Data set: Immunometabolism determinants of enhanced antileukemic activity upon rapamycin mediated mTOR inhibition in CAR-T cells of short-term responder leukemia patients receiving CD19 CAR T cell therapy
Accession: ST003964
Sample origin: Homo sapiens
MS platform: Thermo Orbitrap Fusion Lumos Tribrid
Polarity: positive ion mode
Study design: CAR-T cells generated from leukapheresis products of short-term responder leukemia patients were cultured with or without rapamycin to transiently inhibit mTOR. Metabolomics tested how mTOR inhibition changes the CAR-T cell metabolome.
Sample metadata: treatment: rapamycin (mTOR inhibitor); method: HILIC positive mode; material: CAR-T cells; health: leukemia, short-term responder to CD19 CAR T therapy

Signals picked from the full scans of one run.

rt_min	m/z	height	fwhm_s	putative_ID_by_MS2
4.83	103.1310	3.3e6	21
4.87	125.1073	2.8e6	3	C7H13N2+
4.88	124.0869	2.2e6	8
4.89	102.1278	4.9e7	2	C6H16N+
4.91	74.0964	1.1e7	2
4.94	125.1073	2.9e6	14	C7H13N2+
4.99	102.1278	4.7e7	3	C6H16N+
4.99	121.9661	1.5e6	4
5.03	836.6147	1.7e6	21
5.04	834.5997	2.0e6	17	PC 40:6, C48H84NO8P [M+H]+
5.07	83.0603	2.1e6	17
5.09	102.1277	5.4e7	9	C6H16N+
5.15	808.5846	6.4e6	15
5.16	810.5998	1.0e7	15	PC 38:4, C46H84NO8P [M+H]+
5.16	776.5583	1.6e6	18	C45H79NO7P+
5.18	125.1073	3.0e6	4	C7H13N2+
5.18	124.0869	2.2e6	5
5.23	74.0965	1.2e7	2
5.23	103.1310	4.0e6	25
5.23	125.1073	2.9e6	4	C7H13N2+
5.23	124.0869	2.2e6	7
5.23	806.5691	1.9e6	14	PC 38:6, C46H80NO8P [M+H]+
5.24	768.5900	2.0e6	14	PC O-36:4, C44H82NO7P [M+H]+
5.29	102.1277	5.7e7	28	C6H16N+
5.29	114.0661	1.6e7	4
5.29	122.0964	4.6e6	182	C8H12N+
5.30	782.5691	8.0e6	14
5.30	752.5582	4.3e6	20
5.31	814.6301	2.0e6	18	PC 38:2, C46H88NO8P [M+H]+
5.32	812.6137	3.4e6	23	PC 38:3, C46H86NO8P [M+H]+
5.32	130.1590	2.0e6	6
5.33	83.0603	2.1e6	9
5.36	114.0662	1.7e7	4
5.36	74.0964	1.3e7	12
5.36	750.5425	2.7e6	27	C43H77NO7P+
5.36	83.0603	2.2e6	5
5.39	125.1073	3.1e6	3	C7H13N2+
5.39	86.0600	2.5e6	40	C4H8NO+
5.40	114.0662	1.9e7	7
5.40	124.0869	2.0e6	9	C6H10N3+
5.40	748.5272	2.0e6	15
5.44	103.1310	3.0e6	10
5.45	130.1590	2.0e6	7
5.46	787.6036	7.0e6	17
5.46	83.0603	2.2e6	4
5.51	788.6147	1.3e7	17
5.51	86.0600	2.6e6	3	C4H8NO+
5.51	130.1590	1.9e6	5
5.52	786.5998	1.4e7	18	PC 36:2, C44H84NO8P [M+H]+
5.52	74.0964	1.3e7	6
5.52	724.5275	5.8e6	16	C41H74NO7P [M+H]+
5.52	784.5840	5.4e6	17
5.52	125.1073	2.8e6	3	C7H13N2+
5.54	74.0964	1.3e7	3
5.55	122.0964	4.6e6	7	C8H12N+
5.57	83.0603	2.2e6	6
5.58	746.6058	3.7e6	18
5.58	103.1310	1.9e6	7
5.59	74.0964	1.5e7	8
5.59	86.0600	2.9e6	6	C4H8NO+
5.59	130.1590	1.9e6	5
5.61	122.0964	4.3e6	5	C8H12N+
5.61	83.0603	2.2e6	9
5.61	774.5998	2.0e6	18
5.62	124.0869	2.1e6	7
5.64	130.1590	1.8e6	2
5.67	137.0458	1.7e7	16
5.68	122.0964	4.7e6	3	C8H12N+
5.68	125.1073	3.1e6	6	C7H13N2+
5.68	124.0869	2.2e6	5
5.69	760.5847	3.6e7	17	PC 34:1, C42H82NO8P [M+H]+
5.69	758.5691	4.8e6	20	PC 34:2, C42H80NO8P [M+H]+
5.71	102.1278	1.6e7	2	C6H16N+
5.73	121.9661	1.7e6	21
5.74	74.0964	1.4e7	6
5.75	122.0964	4.0e6	3	C8H12N+
5.75	124.0869	2.1e6	11
5.77	792.5532	1.8e6	19	PE 40:6, C45H78NO8P [M+H]+
5.78	125.1073	3.0e6	5	C7H13N2+
5.81	102.1278	1.0e7	4
5.85	130.1590	2.0e6	17
5.85	720.5900	2.0e6	15	PC O-32:0, C40H82NO7P [M+H]+
5.87	732.5537	5.4e6	24
5.88	768.5532	6.3e6	18
5.89	83.0603	2.2e6	3
5.92	125.1073	3.0e6	5	C7H13N2+
5.94	734.5691	1.5e7	14
5.94	122.0964	4.6e6	15	C8H12N+
5.94	124.0869	2.3e6	6
5.98	102.1277	1.4e7	3	C6H16N+
5.99	702.5430	1.6e6	20	C39H77NO7P+
6.00	125.1073	3.0e6	9	C7H13N2+
6.00	145.9855	1.9e6	57
6.04	102.1277	2.0e7	3	C6H16N+
6.05	130.1590	1.9e6	7
6.07	720.5535	2.2e6	14	PC 31:0, C39H78NO8P [M+H]+
6.09	122.0964	4.2e6	9	C8H12N+
6.09	86.0600	4.2e6	55	C4H8NO+
6.09	103.1310	1.6e6	9
6.10	124.0869	2.2e6	5
6.15	706.5380	6.1e6	14	PC 30:0, C38H76NO8P [M+H]+
6.15	770.5664	1.6e6	29	PE 38:3, C43H80NO8P [M+H]+
6.17	125.1073	2.8e6	6	C7H13N2+
6.18	103.1310	1.6e6	6
6.20	74.0964	1.6e7	2
6.20	130.1590	1.9e6	13
6.23	83.0603	2.1e6	9
6.25	74.0964	1.6e7	4
6.25	264.1014	1.8e6	36
6.26	124.0869	2.3e6	17
6.27	83.0603	2.0e6	5
6.28	122.0964	4.2e6	15	C8H12N+
6.31	125.1073	2.8e6	7	C7H13N2+
6.34	74.0964	1.6e7	5
6.39	746.5686	5.9e6	23
6.40	744.5534	3.8e6	24
6.43	74.0964	1.7e7	5
6.44	122.0964	4.2e6	30	C8H12N+
6.44	125.1073	2.7e6	3	C7H13N2+
6.44	124.0869	2.2e6	7
6.45	83.0603	2.0e6	13
6.46	102.1278	3.7e7	3	C6H16N+
6.48	130.1590	1.9e6	10
6.52	111.0553	1.7e6	32	C5H7N2O+
6.53	74.0964	1.6e7	3
6.54	125.1073	2.7e6	6	C7H13N2+
6.58	83.0603	2.0e6	4
6.63	103.1310	3.1e6	12
6.63	718.5376	2.6e6	20	C39H77NO8P+
6.64	74.0965	1.7e7	3
6.64	160.0604	3.7e6	49	C6H10NO4+
6.68	74.0964	2.0e7	8
6.71	102.1277	4.5e7	44	C6H16N+
6.71	124.0869	2.2e6	8
6.71	83.0603	2.1e6	9
6.73	74.0965	1.9e7	3
6.73	111.0553	1.9e6	16	C5H7N2O+
6.74	120.0807	1.6e6	10
6.75	125.1073	2.8e6	11	C7H13N2+
6.78	74.0965	2.0e7	2
6.78	130.1590	2.1e6	29
6.83	124.0869	2.2e6	4
6.87	124.0869	2.3e6	2
6.89	74.0964	2.0e7	4
6.89	103.1310	3.1e6	11
6.89	160.0604	2.9e6	13	C6H10NO4+
6.89	83.0603	2.0e6	8
6.89	111.0553	1.7e6	8	C5H7N2O+
6.90	125.1073	2.7e6	8	C7H13N2+
6.91	124.0869	2.3e6	16
6.92	87.0552	1.7e6	3	C3H7N2O+
6.94	122.0964	3.4e6	7
6.94	86.0600	1.6e6	3
6.97	111.0553	1.6e6	2	C5H7N2O+
6.99	74.0964	1.7e7	8
7.00	159.0764	3.0e6	28
7.01	120.0808	2.6e6	16
7.01	83.0603	2.0e6	13
7.02	158.1539	2.2e6	25
7.03	703.5744	3.2e6	68
7.03	125.1073	2.3e6	6	C7H13N2+
7.04	74.0964	1.3e7	4
7.05	105.0658	3.7e6	7	C3H9N2O2+
7.05	87.0553	3.6e6	8	C3H7N2O+
7.05	88.0505	2.2e6	5
7.05	130.1590	1.7e6	9
7.10	103.1310	2.2e6	8
7.15	74.0964	7.6e6	11
7.16	83.0603	1.9e6	7
7.19	102.1277	2.9e7	6	C6H16N+
7.20	136.0950	1.5e6	16
7.32	83.0603	1.7e6	2
7.38	118.1226	1.0e7	80	C6H15NO [M+H]+
7.41	199.0012	4.9e6	39
7.41	200.9966	1.9e6	41
7.42	186.2217	2.2e6	48	C12H28N+
7.42	83.0603	1.9e6	4
7.42	130.1590	1.8e6	8
7.47	140.0019	1.7e6	84
7.48	83.0604	1.8e6	3
7.52	181.0286	1.9e6	84
7.55	83.0603	1.7e6	7
7.57	233.0544	3.5e6	32
7.58	146.9804	2.2e6	11
7.61	130.1590	2.0e6	19
7.80	130.1590	1.6e6	19
7.85	144.9822	3.7e6	23
7.87	74.0964	6.1e6	5
7.93	74.0964	6.2e6	10
7.97	813.6837	5.0e6	5	SM 42:2;O2, C47H93N2O6P [M+H]+
7.97	83.0604	1.7e6	18
7.99	705.5897	3.9e6	5	SM 34:0;O2, C39H81N2O6P [M+H]+
8.00	83.0603	1.6e6	5
8.06	703.5745	3.0e7	4
8.07	83.0603	1.8e6	4
8.08	74.0964	6.3e6	5
8.09	102.1277	3.6e6	44	C6H16N+
8.09	675.5433	1.7e6	4	SM 32:1;O2, C37H75N2O6P [M+H]+
8.19	144.9822	3.2e6	16
8.20	83.0604	1.6e6	21
8.28	524.3708	4.2e6	4	LPC 18:0, C26H54NO7P [M+H]+
8.29	181.0335	2.0e6	61
8.31	74.0964	7.1e6	16
8.33	179.0353	4.6e6	61
8.33	496.3396	3.3e6	4	LPC 16:0, C24H50NO7P [M+H]+
8.45	158.1539	1.6e6	5
8.49	104.1070	1.3e8	5	Choline, C5H14NO [M]+
8.49	105.1101	6.7e6	3
8.50	627.5348	6.2e6	5	C41H71O4+
8.54	83.0603	1.6e6	33
8.54	790.5586	1.6e6	5
8.56	74.0964	8.2e6	6
8.70	74.0964	4.9e6	5
8.71	74.0964	5.1e6	2
8.74	713.0665	2.4e6	10
8.74	711.0696	2.0e6	10
8.81	144.9822	2.8e7	21
8.83	74.0964	6.8e6	9
8.85	168.1131	1.6e6	11	C8H14N3O+
8.91	74.0964	3.2e6	8
8.99	118.1226	2.0e7	18	C6H16NO+
8.99	86.0964	2.8e6	19	C5H12N+
9.24	118.0863	1.9e6	18
9.38	179.0353	2.8e6	20
9.39	144.9822	8.6e6	19
9.39	86.0964	1.7e6	14	C5H12N+
9.53	140.0019	2.0e6	24
9.53	199.0012	1.7e6	27
9.55	181.0285	2.1e6	26
9.58	74.0964	1.7e6	13
9.62	119.0685	2.5e6	6
9.62	118.0651	1.7e6	3
9.63	104.0576	8.5e6	7
9.63	120.0809	2.0e6	6
9.63	189.0716	1.9e6	6
9.63	371.1188	1.9e6	9
9.64	167.0897	1.6e8	7
9.64	166.0866	4.0e6	7
9.65	121.0841	7.1e7	7
9.65	118.0863	1.9e6	12
9.68	122.0876	3.4e6	3
9.70	144.9822	7.3e6	6
9.70	146.9804	3.2e6	5
9.73	132.1019	5.9e6	6	C6H14NO2+
9.73	86.0964	2.1e6	7
9.75	118.0863	4.4e7	5
9.75	176.1394	2.7e6	5
9.75	119.0896	2.4e6	5
9.76	106.0863	2.2e6	6	Diethanolamine, C4H11NO2 [M+H]+
9.77	146.9803	3.2e6	15
9.79	218.1388	3.2e6	4
9.79	106.0863	2.3e6	4	Diethanolamine, C4H11NO2 [M+H]+
9.79	74.0965	1.9e6	4
9.80	269.0803	2.4e6	6	C8H17N2O6S+
9.81	144.9822	7.1e6	14
9.81	74.0964	1.8e6	5
9.85	265.1119	4.9e6	3	C12H17N4OS+
9.86	112.8957	2.5e6	4
9.87	176.8754	2.1e6	12
9.88	308.8499	2.1e6	6
9.90	234.9174	2.2e8	5
9.90	332.8944	2.0e8	5
9.90	136.9402	1.9e8	6
9.90	336.8903	5.4e6	5
9.90	238.9133	3.6e6	5
9.90	724.8015	3.2e6	4
9.90	220.9017	2.4e6	5
9.90	532.8448	2.1e6	5
9.90	414.8974	1.9e6	6
9.90	434.8678	1.7e6	5
9.91	430.8712	4.0e7	5
9.91	528.8480	2.9e7	5
9.91	626.8251	1.3e7	4
9.91	318.8787	6.6e6	5
9.91	514.8323	1.6e6	4
9.93	316.9204	3.9e6	7
9.93	208.0137	2.1e6	6
9.95	218.9433	3.0e6	8
9.98	118.1226	2.3e6	12	C6H16NO+
9.99	179.0353	1.6e6	16
10.00	74.0964	1.5e6	4
10.04	118.0863	3.0e6	12
10.05	144.9822	6.2e6	3
10.05	146.9804	2.8e6	3
10.12	74.0964	1.8e6	6
10.13	106.0863	3.2e6	8	Diethanolamine, C4H11NO2 [M+H]+
10.16	74.0964	1.9e6	7
10.17	146.9804	2.8e6	12
10.22	291.0414	1.6e6	10	C8H16KN2O5S+
10.24	253.0853	7.0e6	11	C8H17N2O5S+
10.28	144.9822	5.9e6	9
10.30	74.0964	1.8e6	8
10.32	235.0748	7.8e6	10	C8H15N2O4S+
10.32	273.0307	1.7e6	9
10.33	257.0567	1.9e6	9
10.34	204.1230	1.1e7	5	Acetylcarnitine, C9H17NO4 [M+H]+
10.36	140.0019	2.2e6	25
10.37	181.0285	2.3e6	25
10.37	199.0012	2.0e6	26
10.38	276.1013	2.6e6	5	C10H18N3O4S+
10.40	126.1364	1.7e7	3
10.40	131.1179	8.9e6	2	1-Piperazineethanol, C6H14N2O [M+H]+
10.41	80.1310	9.3e6	3
10.42	170.1003	6.6e7	3
10.42	252.1034	1.6e7	3
10.42	399.2146	4.4e6	2
10.42	481.2173	2.8e6	2
10.42	284.9724	2.8e6	3
10.42	317.2116	2.8e6	2
10.42	563.2204	2.7e6	2
10.43	334.1065	5.4e7	3
10.43	416.1096	1.8e7	3
10.43	498.1125	1.7e7	3
10.43	580.1154	1.2e7	3
10.44	662.1183	5.5e6	3
10.44	744.1214	2.2e6	3
10.44	244.9540	1.7e6	9
10.44	826.1240	1.6e6	3
10.46	178.2864	2.0e6	5
10.46	106.9965	1.8e6	8
10.47	353.0060	8.3e6	7
10.47	268.9851	7.7e6	9
10.47	599.0157	5.1e6	7
10.47	269.0255	2.7e6	7
10.47	720.5165	1.9e6	7
10.47	187.0112	1.7e6	6
10.48	254.9829	1.3e7	8
10.48	720.0148	4.5e6	7
10.48	556.0083	2.0e6	6
10.48	763.0219	2.0e6	7
10.48	679.5145	1.7e6	5
10.49	336.9860	3.7e6	8
10.49	582.9949	2.0e6	8
10.49	884.0199	1.5e6	6
10.50	268.9986	1.4e9	7
10.50	351.0015	4.7e8	7
10.50	433.0046	4.7e8	7
10.50	679.0134	5.8e7	7
10.50	418.9891	5.4e6	8
10.50	500.9920	3.9e6	8
10.50	172.9797	2.1e6	7
10.50	843.5216	1.9e6	5
10.51	186.9954	6.2e8	8
10.51	104.9923	3.5e8	8
10.51	515.0075	3.1e8	7
10.51	597.0107	1.3e8	7
10.51	761.0160	3.4e7	7
10.51	843.0186	1.9e7	7
10.51	638.0120	7.5e6	6
10.51	802.0173	3.5e6	6
10.51	761.5178	2.2e6	3
10.52	638.5139	2.8e6	6
10.56	638.9986	1.7e6	8
10.57	333.9921	1.9e7	4
10.57	415.9951	9.9e6	4
10.57	497.9980	7.5e6	4
10.57	580.0009	5.4e6	4
10.57	662.0041	2.5e6	3
10.58	126.0219	2.7e7	4
10.58	169.9858	2.4e7	3
10.58	251.9890	1.3e7	3
10.58	148.0039	9.8e6	3
10.58	398.9856	1.7e6	2
10.59	316.9826	1.8e6	3
10.59	131.1179	1.8e6	7	1-Piperazineethanol, C6H14N2O [M+H]+
10.64	556.9954	2.4e6	8
10.68	271.0078	7.5e6	6
10.68	353.0107	4.8e6	3
10.69	189.0048	1.5e7	6
10.69	174.0138	4.1e6	5
10.69	256.0169	1.8e6	5
10.70	355.0203	7.2e6	5
10.70	521.0356	2.5e6	5
10.71	167.0229	3.1e7	5
10.71	333.0386	1.2e7	5
10.71	311.0567	9.5e6	4
10.71	499.0539	2.7e6	5
10.71	318.0475	2.1e6	4
10.79	351.0014	9.3e6	6
10.79	433.0044	5.1e6	5
10.79	515.0073	2.0e6	5
10.81	179.0354	1.8e6	6
10.84	301.0344	2.1e6	6
10.84	333.0386	1.9e6	3
10.85	167.0229	7.5e6	4
10.85	385.0466	2.2e6	5
10.86	363.0648	3.8e6	4
10.86	341.0828	3.4e6	3
10.87	349.1272	1.1e7	3
10.87	268.0963	1.5e6	8
10.88	197.0493	3.5e7	4
10.88	371.1090	9.1e6	4
10.88	219.0313	9.0e6	5
10.88	393.0911	4.4e6	4
10.88	415.0731	2.6e6	4
10.88	196.0460	1.6e6	4
10.90	457.1298	1.9e6	3
10.91	543.1503	1.8e6	2
10.92	283.0699	1.6e7	4
10.92	365.0727	1.6e6	3
